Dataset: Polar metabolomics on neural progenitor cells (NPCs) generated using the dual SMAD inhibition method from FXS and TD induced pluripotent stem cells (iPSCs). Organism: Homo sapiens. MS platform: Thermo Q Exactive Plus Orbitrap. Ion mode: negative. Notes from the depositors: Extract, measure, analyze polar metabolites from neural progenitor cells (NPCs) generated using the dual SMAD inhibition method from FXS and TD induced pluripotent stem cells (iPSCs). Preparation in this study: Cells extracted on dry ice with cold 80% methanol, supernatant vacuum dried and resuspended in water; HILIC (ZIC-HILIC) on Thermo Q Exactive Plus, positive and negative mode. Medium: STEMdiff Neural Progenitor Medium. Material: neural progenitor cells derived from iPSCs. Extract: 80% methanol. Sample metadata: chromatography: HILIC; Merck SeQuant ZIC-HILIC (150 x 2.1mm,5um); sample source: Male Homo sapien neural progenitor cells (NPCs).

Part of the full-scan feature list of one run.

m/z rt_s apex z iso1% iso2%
83.024 5 1.5e7 - - -
100.998 5 1.8e6 - - -
83.024 11 1.6e7 - - -
83.024 18 1.3e7 - - -
106.040 19 5.3e7 - - -
81.044 19 3.1e6 1 7 -
92.024 21 4.9e6 - - -
121.051 21 3.8e6 - - -
138.066 21 2.0e6 1 8 -
94.003 21 1.5e6 - - -
100.998 22 1.4e6 - - -
92.024 34 3.6e6 - - -
82.040 34 2.4e6 - - -
86.023 34 2.0e6 - - -
110.035 34 1.9e6 - - -
138.066 34 1.6e6 - - -
132.055 39 7.4e6 - - -
83.024 48 1.3e7 - - -
157.051 49 4.6e6 1 10 -
133.051 49 4.3e6 - - -
121.051 49 3.7e6 - - -
110.035 49 2.5e6 - - -
106.040 51 5.6e7 1 5 2
132.056 51 1.1e7 - - -
145.051 51 9.9e6 1 9 -
91.029 51 8.4e6 - - -
100.998 51 7.4e6 - - -
131.035 51 5.6e6 - - -
92.024 51 4.5e6 - - -
105.045 51 4.5e6 - - -
130.040 51 4.3e6 - - -
122.035 51 4.0e6 1 5 -
123.055 51 3.4e6 - - -
82.040 51 2.9e6 - - -
108.019 51 2.4e6 - - -
90.008 51 2.2e6 - - -
172.062 51 1.9e6 - - -
121.039 51 1.8e6 1 7 11
202.073 51 1.8e6 - - -
161.046 51 1.5e6 - - -
